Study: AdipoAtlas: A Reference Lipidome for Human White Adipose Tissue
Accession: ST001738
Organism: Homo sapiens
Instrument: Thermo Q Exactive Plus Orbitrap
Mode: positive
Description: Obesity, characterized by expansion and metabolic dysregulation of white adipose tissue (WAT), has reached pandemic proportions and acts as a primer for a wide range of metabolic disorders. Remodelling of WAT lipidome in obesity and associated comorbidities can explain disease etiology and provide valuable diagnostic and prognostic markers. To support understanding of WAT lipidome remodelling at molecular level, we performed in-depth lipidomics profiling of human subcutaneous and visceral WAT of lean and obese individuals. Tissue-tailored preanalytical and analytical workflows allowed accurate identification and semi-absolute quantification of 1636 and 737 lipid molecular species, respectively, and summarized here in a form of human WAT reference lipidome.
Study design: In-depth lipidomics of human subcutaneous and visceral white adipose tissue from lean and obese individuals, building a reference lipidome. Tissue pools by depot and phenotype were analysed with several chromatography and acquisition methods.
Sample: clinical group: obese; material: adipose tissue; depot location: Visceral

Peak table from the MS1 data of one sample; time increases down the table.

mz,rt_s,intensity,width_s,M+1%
358.259,67,5.5e5,6,-
230.139,67,4.8e5,10,-
227.175,67,1.6e6,12,-
211.094,67,1.0e6,12,-
173.049,67,7.7e5,9,-
313.162,67,5.6e5,9,-
356.228,67,5.4e5,7,-
206.139,67,5.4e5,15,-
152.071,67,5.4e5,16,-
193.107,67,5.0e5,8,-
218.129,68,5.2e6,7,14
312.202,68,2.7e6,7,16
132.048,68,2.4e6,9,-
193.144,68,2.1e6,9,-
273.167,68,7.4e5,5,-
112.087,68,7.1e5,10,-
271.115,68,6.7e5,11,-
109.065,68,5.8e5,13,-
329.157,68,5.4e5,8,-
286.201,68,4.8e5,13,-
194.085,68,2.1e6,9,-
267.156,68,2.1e6,9,15
251.125,68,1.2e6,8,-
221.074,68,1.1e6,11,-
295.175,68,7.3e5,7,-
253.141,68,5.9e5,9,-
201.112,68,5.8e5,13,-
202.144,68,5.6e5,11,-
188.092,68,5.4e5,10,-
204.113,68,5.0e5,9,-
142.086,68,4.9e5,11,-
199.097,68,4.7e5,11,-
255.207,68,4.7e5,10,-
141.091,69,1.4e6,13,-
169.086,69,1.2e6,15,-
111.081,69,1.2e6,12,-
269.136,69,1.1e6,9,-
267.120,69,9.8e5,13,-
139.075,69,9.2e5,14,-
246.170,69,8.9e5,11,-
295.152,69,7.8e5,9,-
211.144,69,6.6e5,10,-
213.112,69,6.2e5,14,-
265.141,69,5.9e5,7,-
214.085,69,5.6e5,10,-
207.099,69,5.1e5,11,-
267.996,69,1.5e6,11,-
197.117,69,1.1e6,11,-
229.144,69,9.0e5,9,-
269.995,69,7.8e5,9,-
115.076,69,7.5e5,13,-
217.107,69,5.7e5,9,-
293.136,69,5.2e5,9,-
311.146,69,5.0e5,9,-
251.185,70,3.0e6,10,-
211.133,70,1.6e6,7,17
229.141,70,9.7e5,11,-
137.096,70,9.0e5,15,-
239.125,70,6.6e5,9,-
223.090,70,5.2e5,8,-
223.133,70,4.7e5,6,-
205.084,70,1.4e6,12,-
153.091,70,1.3e6,12,-
227.128,70,1.1e6,29,-
215.128,70,4.9e5,11,-
241.143,70,4.7e5,6,-
123.081,71,1.8e6,16,-
181.122,71,7.9e5,17,-
218.212,71,6.5e5,8,-
309.167,71,5.8e5,12,-
209.115,71,5.1e5,12,-
113.060,71,4.9e5,18,-
227.164,71,3.2e6,10,14
149.071,71,1.5e6,9,-
233.079,71,8.8e5,10,-
214.085,71,6.6e5,8,-
244.154,71,6.5e5,12,-
107.086,71,6.4e5,14,-
179.107,71,6.2e5,14,-
149.096,71,5.0e5,11,-
183.102,72,4.2e6,13,-
171.102,72,1.4e6,11,-
109.102,72,1.4e6,12,-
185.117,72,1.3e6,25,15
209.074,72,8.3e5,8,-
199.133,72,6.7e5,15,-
123.117,72,5.9e5,21,-
174.111,72,5.6e5,9,-
143.107,72,5.5e5,12,-
214.095,72,5.4e5,16,-
181.043,72,5.1e5,15,-
241.143,72,4.9e5,8,-
384.082,72,4.8e5,12,-
216.159,72,4.7e5,13,-
167.107,72,1.9e6,15,12
209.154,72,1.6e6,12,-
169.122,72,9.8e5,22,-
151.112,72,9.4e5,23,-
127.112,72,8.8e5,8,-
209.117,72,5.3e5,13,-
101.060,72,5.1e5,13,-
125.096,73,6.9e5,17,-
173.107,73,4.4e6,10,-
391.011,73,3.4e6,9,19
118.065,73,2.2e6,325,-
255.211,73,1.6e6,9,-
121.101,73,7.3e5,23,-
193.122,73,6.9e5,13,-
233.036,73,4.9e5,10,-
155.107,74,1.3e6,13,11
225.149,74,1.1e6,13,18
200.165,74,8.0e5,12,-
211.097,74,7.9e5,9,-
207.138,74,5.8e5,15,-
237.149,74,5.2e5,13,-
223.133,74,4.9e5,10,-
159.030,74,5.2e5,19,-
748.484,74,4.9e5,20,46
291.236,75,2.3e6,11,16
149.060,75,1.3e6,10,-
238.178,75,8.9e5,10,-
213.149,75,7.0e5,20,-
251.164,75,5.5e5,13,-
211.054,75,4.4e6,10,-
198.149,75,5.6e5,8,-
388.242,75,4.7e5,12,-
121.065,76,1.1e6,10,-
309.227,76,7.3e5,10,19
200.128,76,2.4e6,10,13
179.027,76,1.4e6,12,10
225.160,76,9.0e5,11,-
232.154,76,8.5e5,11,-
216.196,77,2.4e6,9,13
133.086,77,2.2e6,12,8
195.138,77,6.9e5,24,-
187.065,78,1.7e6,11,-
219.174,78,1.6e6,15,17
145.122,78,1.5e6,7,10
266.173,78,1.2e6,9,14
252.217,78,1.1e6,7,12
164.040,78,1.0e6,3,-
268.212,78,4.9e5,8,-
326.085,79,4.5e6,8,19
141.000,79,2.7e6,70,-
237.102,79,2.6e6,11,16
214.084,79,7.7e5,11,-
245.194,79,6.9e5,9,-
214.095,79,6.2e5,6,-
183.138,79,5.0e5,22,-
328.017,80,6.0e5,9,-
171.149,80,1.6e6,11,-
244.191,81,4.2e6,10,-
247.051,81,8.1e5,10,12
334.238,81,4.9e5,11,-
471.073,83,1.8e6,6,-
267.001,83,1.3e6,19,-
473.071,83,8.5e5,7,21
277.128,83,7.0e5,14,-
139.112,83,7.0e5,26,13
214.095,83,5.6e5,5,-
197.154,83,5.6e5,21,17
164.040,84,2.1e6,8,9
206.079,84,8.7e5,9,13
264.232,84,6.2e5,17,23
236.162,84,1.6e6,12,18
206.076,84,7.2e5,8,16
268.999,84,6.3e5,15,-
133.101,84,5.7e5,24,-
214.180,85,5.7e6,13,13
306.243,85,7.9e5,15,29
208.079,85,5.6e5,9,-
205.085,85,5.2e5,5,-
239.085,87,4.2e6,10,11
197.038,87,1.8e6,10,-
246.243,88,6.1e5,11,21
214.084,88,6.1e5,8,-
441.788,88,1.4e6,15,48
342.033,88,5.6e5,10,-
163.075,90,2.0e6,13,13
261.110,90,7.9e5,13,17
294.861,90,5.9e5,15,-
239.128,91,1.7e6,14,-
175.148,92,8.2e5,19,19
193.159,93,1.7e6,18,16
251.162,93,9.0e5,11,-
211.169,93,1.8e6,18,-
308.028,94,2.3e6,20,16
214.085,95,7.4e5,6,-
214.095,95,6.0e5,9,-
219.095,95,1.4e6,12,12
149.023,96,2.2e6,16,11
223.096,96,9.2e5,16,-
229.199,97,4.6e6,16,-
299.121,97,3.6e6,11,18
273.254,97,1.8e6,17,-
214.084,97,5.7e5,16,-
268.188,99,6.3e5,16,-
146.980,100,3.8e6,27,-
266.152,100,1.9e6,17,13
245.128,102,1.8e6,13,-
141.066,102,1.6e6,13,9
137.046,102,4.8e5,16,-
235.190,104,1.6e6,11,-
121.966,104,6.5e5,51,-
252.217,104,7.0e5,11,16
230.175,108,4.8e5,12,-
357.956,109,6.7e5,17,-
355.213,109,7.0e5,15,26
263.081,111,5.0e6,13,17
100.076,111,4.9e6,2,-
214.084,112,5.3e5,7,-
225.196,113,4.5e6,11,14
125.986,113,1.6e6,179,-
226.123,115,2.7e6,13,-
100.076,116,5.2e6,5,-
214.084,117,7.3e5,11,-
223.096,117,5.3e5,11,-
240.051,119,6.1e5,12,14
255.157,121,2.3e6,12,-
141.000,122,2.5e6,5,-
233.175,122,4.8e6,12,13
308.126,122,1.2e6,17,-
612.307,122,4.8e5,17,-
146.980,123,3.9e6,25,-
172.141,123,2.1e6,13,6
299.183,123,1.4e6,13,20
322.259,123,1.4e6,12,21
384.772,123,8.8e5,27,-
158.027,124,5.6e6,7,-
249.206,124,1.7e6,12,15
214.084,125,6.5e5,11,-
100.076,126,5.5e6,10,-
249.185,126,7.4e5,19,-
327.008,126,4.4e6,15,11
119.086,126,1.3e6,4,-
331.002,127,1.4e6,13,9
251.000,127,6.1e5,15,-
119.086,128,1.5e6,2,-
119.086,131,2.8e6,4,-
343.295,131,1.4e6,11,20
339.154,131,7.5e5,13,18
365.277,131,6.3e5,11,19
214.084,131,5.9e5,7,-
217.162,131,4.9e5,19,17
286.201,133,4.7e5,12,-
135.080,134,1.0e6,6,-
119.086,135,4.3e6,4,11
284.128,135,4.7e5,15,-
167.013,136,1.1e6,177,-
274.274,137,1.8e6,13,19
119.086,138,5.5e6,3,-
141.000,138,2.4e6,21,-
146.980,139,4.0e6,15,-
250.119,140,5.2e6,13,14
120.089,140,5.9e5,5,-
172.170,140,8.9e5,11,-
214.084,140,7.4e5,7,-
419.240,140,6.1e5,13,-
214.094,142,5.1e5,18,-
454.170,145,6.4e5,15,-
281.138,145,2.6e6,16,16
397.201,145,5.4e5,15,42
437.193,146,4.2e6,16,25
453.167,146,2.6e6,13,-
214.084,146,5.9e5,8,-
135.080,147,1.7e6,15,12
107.086,147,5.8e5,15,-
295.118,147,4.9e5,16,19
103.956,148,1.1e6,65,-
214.084,149,6.6e5,8,-
100.076,151,5.5e6,5,-
256.227,151,1.0e6,18,-
227.200,151,5.3e5,15,-
149.060,151,2.7e6,14,11
315.123,151,1.5e6,14,21
337.104,151,6.9e5,12,-
332.149,152,1.2e6,15,21
334.141,152,6.7e5,17,29
214.084,155,6.9e5,10,-
100.076,156,5.3e6,9,-
245.111,156,1.3e6,11,-
214.085,159,6.0e5,5,-
219.174,160,8.8e5,17,-
153.127,160,7.5e5,11,10
237.185,162,7.0e5,40,-
209.190,162,1.3e6,14,-
100.076,163,5.7e6,6,-
379.131,164,1.9e6,15,23
191.179,165,1.3e6,20,-
135.117,165,7.6e5,17,-
386.233,165,5.4e5,10,-
251.201,165,5.0e5,15,21
363.157,165,9.6e5,13,22
214.095,172,6.4e5,89,-
293.208,172,4.9e5,12,23
311.126,173,7.3e5,13,-
336.238,173,4.7e5,13,21
332.279,174,4.8e5,15,-
214.084,174,5.8e5,6,-
461.251,176,7.4e5,14,-
456.296,176,5.4e5,15,-
214.084,177,6.2e5,10,-
100.076,177,5.2e6,3,-
146.980,178,3.9e6,29,-
376.306,179,4.7e5,16,-
325.201,183,8.3e5,14,22
100.076,184,5.3e6,8,-
105.954,185,5.1e5,181,-
214.095,186,5.8e5,6,-
141.000,187,2.8e6,66,-
277.180,187,1.5e6,13,20
214.084,187,7.2e5,7,-
100.076,190,5.8e6,8,-
327.078,191,1.3e6,13,21
214.085,194,6.3e5,13,-
288.253,196,1.4e6,12,-
266.150,196,1.0e6,12,17
310.235,196,9.6e5,11,18
287.201,198,5.0e5,16,-
291.195,199,6.7e5,12,-
309.206,201,3.3e6,12,18
100.076,203,5.6e6,5,-
244.227,205,2.3e6,11,-
266.209,206,4.8e5,10,17
322.238,208,1.9e6,11,17
299.162,208,5.5e5,12,23
100.076,208,5.5e6,15,-
474.306,208,3.9e6,13,-
277.180,208,2.5e6,12,20
161.096,208,1.2e6,12,-
146.980,209,3.7e6,22,-
249.185,209,1.2e6,16,-
103.956,209,1.1e6,6,-
236.173,209,7.6e5,12,-
203.107,210,9.8e5,12,17
475.310,210,9.8e5,12,18
214.084,210,7.4e5,17,-
149.023,211,1.0e6,5,-
235.169,212,4.9e6,12,-
214.095,214,7.1e5,31,-
233.211,214,1.5e6,11,14
452.322,215,4.5e6,12,24
305.168,215,1.1e6,13,-
436.296,215,5.5e5,12,36
294.264,215,4.9e5,11,16
214.084,217,5.7e5,10,-
343.154,217,2.9e6,14,26
163.075,218,5.3e6,13,11
360.180,218,1.3e6,15,-
365.136,218,7.7e5,13,23
105.034,218,5.2e5,13,-
388.212,218,5.1e5,12,-
277.237,218,4.9e5,11,22
119.086,220,7.0e5,16,13
284.222,222,6.9e5,11,21
371.327,223,6.3e5,11,24
309.206,223,1.5e6,12,-
214.084,225,6.7e5,9,-
100.076,226,5.8e6,11,-
155.047,226,3.1e6,11,5
312.230,226,1.5e6,10,16
289.154,226,5.0e5,10,-
433.178,227,6.5e5,11,31
200.201,227,5.9e6,11,12
516.259,227,7.7e5,7,28
214.094,231,5.5e5,18,-
247.227,232,1.9e6,17,18
264.253,232,7.5e5,17,-
396.332,232,5.9e5,17,22
273.221,232,5.2e5,14,25
146.980,232,3.6e6,11,-
352.306,232,6.2e5,13,20
440.358,232,4.9e5,16,27
214.084,233,7.3e5,12,-
291.253,233,8.4e5,16,-
286.238,234,6.9e5,14,-
323.222,234,2.0e6,11,19
308.279,234,1.0e6,19,22
103.956,235,1.1e6,30,-
289.216,235,9.4e5,12,29
313.143,235,6.6e5,11,24
141.000,236,2.8e6,37,-
305.211,236,2.3e6,11,21
345.204,236,5.0e5,11,24
205.086,236,1.8e6,3,-
269.247,239,1.3e6,13,22
268.263,240,4.9e6,12,17
146.980,240,3.6e6,5,-
786.007,241,5.4e5,18,-
100.076,242,5.8e6,8,-
209.081,243,9.4e5,3,-
559.701,243,4.9e5,18,-
763.994,243,8.7e5,19,-
214.084,243,8.5e5,9,-
559.032,245,1.4e6,13,-
573.708,245,9.0e5,18,-
588.382,245,8.8e5,13,68
603.058,245,5.2e5,10,85
279.232,245,1.2e6,14,21
251.201,245,7.0e5,10,22
